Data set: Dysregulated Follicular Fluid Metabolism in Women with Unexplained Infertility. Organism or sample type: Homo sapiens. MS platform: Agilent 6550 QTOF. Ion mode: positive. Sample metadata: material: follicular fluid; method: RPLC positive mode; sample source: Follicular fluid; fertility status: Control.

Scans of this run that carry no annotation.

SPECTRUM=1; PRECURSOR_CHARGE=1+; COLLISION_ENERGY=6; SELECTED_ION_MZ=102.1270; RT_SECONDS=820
| m/z | relative abundance |
| :--- | :--- |
| 101.887 | 17 |
| 102.127 | 1000 |
| 102.189 | 13 |
//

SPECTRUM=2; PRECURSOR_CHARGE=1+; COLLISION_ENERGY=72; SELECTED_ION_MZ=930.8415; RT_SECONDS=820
| m/z | relative abundance |
| :--- | :--- |
| 107.083 | 940 |
| 109.067 | 507 |
| 184.071 | 688 |
| 207.043 | 693 |
| 266.244 | 909 |
| 292.294 | 721 |
| 305.024 | 565 |
| 443.238 | 744 |
| 463.128 | 1000 |
| 522.595 | 569 |
//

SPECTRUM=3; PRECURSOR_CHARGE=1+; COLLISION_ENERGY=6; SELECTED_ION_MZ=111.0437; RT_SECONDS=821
| m/z | relative abundance |
| :--- | :--- |
| 110.070 | 26 |
| 111.043 | 1000 |
| 111.079 | 65 |
//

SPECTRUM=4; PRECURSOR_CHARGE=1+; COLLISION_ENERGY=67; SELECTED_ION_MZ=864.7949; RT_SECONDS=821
| m/z | relative abundance |
| :--- | :--- |
| 103.052 | 831 |
| 109.100 | 505 |
| 121.101 | 411 |
| 122.103 | 527 |
| 162.094 | 523 |
| 222.874 | 532 |
| 263.237 | 423 |
| 303.176 | 1000 |
| 365.359 | 424 |
| 416.666 | 745 |
//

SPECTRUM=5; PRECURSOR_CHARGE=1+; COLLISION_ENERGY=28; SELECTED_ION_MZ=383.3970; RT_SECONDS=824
| m/z | relative abundance |
| :--- | :--- |
| 125.041 | 149 |
| 126.087 | 203 |
| 127.114 | 390 |
| 133.096 | 487 |
| 135.117 | 228 |
| 138.053 | 1000 |
| 211.053 | 148 |
| 227.176 | 157 |
| 229.094 | 168 |
| 311.012 | 176 |
//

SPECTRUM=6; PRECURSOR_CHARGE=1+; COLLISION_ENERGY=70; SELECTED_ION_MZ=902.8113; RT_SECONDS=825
| m/z | relative abundance |
| :--- | :--- |
| 119.086 | 638 |
| 121.100 | 518 |
| 124.936 | 709 |
| 147.983 | 637 |
| 163.109 | 984 |
| 236.238 | 506 |
| 256.816 | 1000 |
| 263.232 | 769 |
| 264.264 | 706 |
| 708.513 | 644 |
//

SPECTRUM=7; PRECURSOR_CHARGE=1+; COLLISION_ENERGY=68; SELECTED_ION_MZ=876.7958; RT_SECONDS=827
| m/z | relative abundance |
| :--- | :--- |
| 105.067 | 734 |
| 107.087 | 728 |
| 121.101 | 894 |
| 130.072 | 642 |
| 138.132 | 710 |
| 228.025 | 787 |
| 242.950 | 684 |
| 280.193 | 1000 |
| 283.049 | 696 |
| 813.268 | 640 |
//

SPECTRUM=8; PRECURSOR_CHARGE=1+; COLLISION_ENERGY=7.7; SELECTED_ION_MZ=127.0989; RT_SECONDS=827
| m/z | relative abundance |
| :--- | :--- |
| 100.959 | 370 |
| 111.042 | 1000 |
//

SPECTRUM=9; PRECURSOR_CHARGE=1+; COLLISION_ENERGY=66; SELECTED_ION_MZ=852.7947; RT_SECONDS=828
| m/z | relative abundance |
| :--- | :--- |
| 106.048 | 268 |
| 113.068 | 328 |
| 121.098 | 1000 |
| 125.057 | 253 |
| 133.099 | 791 |
| 190.044 | 498 |
| 283.278 | 271 |
| 292.295 | 206 |
| 572.363 | 254 |
| 652.587 | 344 |
//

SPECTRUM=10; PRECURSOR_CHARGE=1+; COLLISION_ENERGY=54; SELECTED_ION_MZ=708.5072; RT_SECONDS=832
| m/z | relative abundance |
| :--- | :--- |
| 101.058 | 64 |
| 109.099 | 83 |
| 114.092 | 62 |
| 327.072 | 132 |
| 364.051 | 79 |
| 383.138 | 280 |
| 439.200 | 1000 |
| 495.261 | 821 |
| 495.311 | 75 |
| 551.324 | 153 |
//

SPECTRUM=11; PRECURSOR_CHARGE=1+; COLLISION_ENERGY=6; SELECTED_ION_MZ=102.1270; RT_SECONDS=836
| m/z | relative abundance |
| :--- | :--- |
| 101.057 | 16 |
| 102.046 | 27 |
| 102.088 | 29 |
| 102.127 | 1000 |
//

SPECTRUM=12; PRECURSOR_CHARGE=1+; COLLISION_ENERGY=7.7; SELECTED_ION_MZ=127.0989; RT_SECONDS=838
| m/z | relative abundance |
| :--- | :--- |
| 102.045 | 1000 |
| 110.030 | 119 |
//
